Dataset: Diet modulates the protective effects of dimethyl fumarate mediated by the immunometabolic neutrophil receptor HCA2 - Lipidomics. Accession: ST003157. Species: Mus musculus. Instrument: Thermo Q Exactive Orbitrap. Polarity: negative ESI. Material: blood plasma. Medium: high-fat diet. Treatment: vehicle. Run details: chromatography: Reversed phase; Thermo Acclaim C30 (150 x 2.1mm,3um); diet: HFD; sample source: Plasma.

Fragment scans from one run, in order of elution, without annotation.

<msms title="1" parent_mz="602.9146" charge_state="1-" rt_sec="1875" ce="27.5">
<masses>50.4476 54.5968 64.8098 72.7654 73.4514 91.4557 91.9738 112.9870</masses>
<heights>0.407 0.506 0.476 0.540 0.500 0.535 1.000 0.575</heights>
</msms>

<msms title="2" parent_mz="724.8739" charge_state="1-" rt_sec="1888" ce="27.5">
<masses>91.9732 91.9791 112.9874 199.9812 248.9607 260.0281 336.2679</masses>
<heights>1.000 0.670 0.665 0.298 0.371 0.337 0.327</heights>
</msms>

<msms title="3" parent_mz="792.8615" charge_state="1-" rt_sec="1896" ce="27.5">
<masses>78.1107 79.9905 91.9761 112.9871 126.8690 248.9600 466.1858</masses>
<heights>0.275 0.330 1.000 0.800 0.307 0.823 0.327</heights>
</msms>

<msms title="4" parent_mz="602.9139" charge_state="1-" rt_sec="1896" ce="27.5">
<masses>67.0859 91.9746 106.0858 112.9873 304.3373 413.4794</masses>
<heights>0.244 1.000 0.258 0.687 0.268 0.325</heights>
</msms>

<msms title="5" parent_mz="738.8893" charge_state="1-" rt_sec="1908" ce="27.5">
<masses>60.0475 69.9226 91.9712 91.9771 112.9873 119.1058 122.9954</masses>
<heights>0.212 0.237 0.476 1.000 0.468 0.306 0.244</heights>
</msms>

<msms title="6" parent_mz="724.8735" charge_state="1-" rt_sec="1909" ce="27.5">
<masses>91.9720 91.9778 112.9872 204.9613 291.8899 330.7914 448.8774 551.4405</masses>
<heights>0.780 1.000 0.832 0.406 0.438 0.399 0.487 0.421</heights>
</msms>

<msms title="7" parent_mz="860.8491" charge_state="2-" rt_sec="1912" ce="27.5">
<masses>179.0119 180.9746 212.9853 224.0250 225.7863 248.9604 262.8900 298.2280 316.9475 317.4572 345.8799 443.5004 460.0263 516.3373</masses>
<heights>0.146 0.167 0.154 0.162 0.165 1.000 0.194 0.241 0.576 0.212 0.207 0.218 0.238 0.213</heights>
</msms>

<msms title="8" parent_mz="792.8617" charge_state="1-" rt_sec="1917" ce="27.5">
<masses>91.9766 112.9873 213.2540 248.9607 462.4955 489.6848 583.4857</masses>
<heights>1.000 0.763 0.336 0.832 0.407 0.355 0.424</heights>
</msms>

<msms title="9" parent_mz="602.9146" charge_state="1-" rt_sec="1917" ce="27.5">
<masses>53.0519 91.9732 91.9786 112.9871 347.1049 547.1639</masses>
<heights>0.364 1.000 0.840 0.675 0.477 0.421</heights>
</msms>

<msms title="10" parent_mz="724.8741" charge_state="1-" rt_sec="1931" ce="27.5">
<masses>57.9295 64.0644 79.0999 91.9740 112.9873 248.9600 469.2346 555.7488 612.8754</masses>
<heights>0.275 0.269 0.271 1.000 0.839 0.618 0.344 0.303 0.354</heights>
</msms>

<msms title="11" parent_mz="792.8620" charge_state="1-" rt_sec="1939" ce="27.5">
<masses>56.9277 91.9743 114.9383 180.9739 220.2314 248.9601 651.8731</masses>
<heights>0.289 1.000 0.370 0.530 0.301 0.577 0.354</heights>
</msms>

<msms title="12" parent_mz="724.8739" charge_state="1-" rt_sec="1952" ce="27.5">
<masses>88.1031 91.9763 112.9872 139.9900 268.7975 441.2218 497.2124 507.8731 532.3134 533.8055</masses>
<heights>0.260 1.000 0.394 0.290 0.277 0.269 0.306 0.320 0.335 0.316</heights>
</msms>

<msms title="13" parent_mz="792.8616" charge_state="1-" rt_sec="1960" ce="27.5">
<masses>91.9729 95.1015 112.9869 136.8398 180.9748 248.9602 291.7600 472.3022 590.9622</masses>
<heights>1.000 0.431 0.590 0.407 0.910 0.500 0.425 0.608 0.485</heights>
</msms>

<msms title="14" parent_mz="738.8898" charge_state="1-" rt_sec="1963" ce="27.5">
<masses>52.0441 54.9442 70.9854 91.9774 152.8133 462.6571 700.7427 703.0729</masses>
<heights>0.331 0.397 0.297 1.000 0.458 0.430 0.471 0.408</heights>
</msms>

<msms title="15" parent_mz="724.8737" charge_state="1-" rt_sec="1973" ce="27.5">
<masses>91.9731 91.9790 112.9875 267.7155</masses>
<heights>1.000 0.863 0.734 0.500</heights>
</msms>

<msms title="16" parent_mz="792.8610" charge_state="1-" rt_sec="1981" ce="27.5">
<masses>91.9750 112.9876 176.8754 180.9756 248.9603 316.9481 466.2648 496.2057 514.6708 522.3519 650.3945 778.4489</masses>
<heights>1.000 0.965 0.338 0.507 0.759 0.394 0.325 0.411 0.395 0.334 0.356 0.384</heights>
</msms>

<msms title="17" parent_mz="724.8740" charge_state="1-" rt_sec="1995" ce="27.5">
<masses>54.0789 74.9028 91.9717 91.9777 92.0934 132.0487</masses>
<heights>0.436 0.464 1.000 0.974 0.659 0.655</heights>
</msms>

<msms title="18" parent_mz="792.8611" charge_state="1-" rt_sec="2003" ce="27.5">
<masses>84.0058 91.9741 107.1046 112.9871 180.9744 199.9752 248.9610 526.1552 757.7487</masses>
<heights>0.276 0.850 0.291 0.406 0.319 0.302 1.000 0.314 0.339</heights>
</msms>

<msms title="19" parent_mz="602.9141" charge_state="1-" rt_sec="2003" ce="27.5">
<masses>55.4698 59.2895 62.4369 66.7181 75.9702 91.9748 100.4412 101.6940 112.9872 126.5478 265.5551</masses>
<heights>0.266 0.283 0.308 0.285 0.325 1.000 0.346 0.306 0.773 0.339 0.359</heights>
</msms>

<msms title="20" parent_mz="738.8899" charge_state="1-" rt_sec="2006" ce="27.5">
<masses>91.9739 155.0323 180.9740 286.1519 476.5003</masses>
<heights>1.000 0.252 0.312 0.317 0.332</heights>
</msms>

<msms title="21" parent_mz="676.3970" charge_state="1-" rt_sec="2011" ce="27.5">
<masses>61.9720 91.9728 91.9786 115.1158 134.0255 333.0471 493.0931 587.4103 618.3903 631.3994</masses>
<heights>0.282 0.526 0.443 0.295 0.361 0.394 0.364 1.000 0.419 0.420</heights>
</msms>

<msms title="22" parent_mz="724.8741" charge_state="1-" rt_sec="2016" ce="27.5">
<masses>91.9769 102.0053 112.9872 153.9782 287.9030 369.6622 638.9822 670.3011</masses>
<heights>1.000 0.246 0.475 0.330 0.275 0.268 0.256 0.283</heights>
</msms>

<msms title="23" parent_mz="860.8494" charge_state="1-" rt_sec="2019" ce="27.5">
<masses>72.9938 91.9754 92.0041 112.9872 180.0022 180.9748 192.1048 202.1590 231.0613 248.9612 311.9234 316.9478 502.8620 503.9279 538.0167 650.9612</masses>
<heights>0.190 1.000 0.233 0.461 0.262 0.304 0.228 0.250 0.222 0.486 0.250 0.268 0.258 0.281 0.240 0.282</heights>
</msms>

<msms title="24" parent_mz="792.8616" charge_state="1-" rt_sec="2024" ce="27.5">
<masses>60.0898 91.9777 112.9868 125.1448 192.8794 248.9604 265.7885 293.8376 347.0016</masses>
<heights>0.376 0.725 0.531 0.366 0.411 1.000 0.460 0.424 0.496</heights>
</msms>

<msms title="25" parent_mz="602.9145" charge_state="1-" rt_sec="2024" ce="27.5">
<masses>65.0655 91.9761 112.9874 191.0770 381.4081</masses>
<heights>0.242 1.000 0.371 0.281 0.298</heights>
</msms>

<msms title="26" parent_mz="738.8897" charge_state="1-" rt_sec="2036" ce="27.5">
<masses>60.8977 64.8972 73.9628 91.9747 112.9872 183.1077 215.2313 235.1832</masses>
<heights>0.222 0.210 0.206 1.000 0.292 0.215 0.215 0.221</heights>
</msms>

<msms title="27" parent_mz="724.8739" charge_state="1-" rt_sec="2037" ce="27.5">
<masses>91.9760 112.9873 248.9600 290.8041 343.0491 549.8593</masses>
<heights>1.000 0.464 0.489 0.320 0.274 0.315</heights>
</msms>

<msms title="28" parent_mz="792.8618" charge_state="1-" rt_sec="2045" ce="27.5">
<masses>91.9720 91.9777 95.9053 96.0636 112.9872 165.2068 248.9609 253.1480 316.9480 517.3195 536.2212 746.3668</masses>
<heights>0.540 0.548 0.380 0.331 0.824 0.467 1.000 0.338 0.373 0.363 0.385 0.397</heights>
</msms>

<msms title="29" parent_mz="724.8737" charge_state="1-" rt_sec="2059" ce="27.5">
<masses>50.9323 91.9768 180.9747 341.8301 459.0248 551.4735 630.3942</masses>
<heights>0.191 1.000 0.316 0.281 0.285 0.291 0.353</heights>
</msms>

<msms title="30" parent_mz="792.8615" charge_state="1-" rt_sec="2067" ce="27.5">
<masses>86.0881 91.9757 112.9870 159.8115 176.8353 248.9593 286.0324 316.9475 361.2938 366.0954 409.0847</masses>
<heights>0.368 0.979 1.000 0.380 0.354 0.912 0.343 0.453 0.355 0.349 0.380</heights>
</msms>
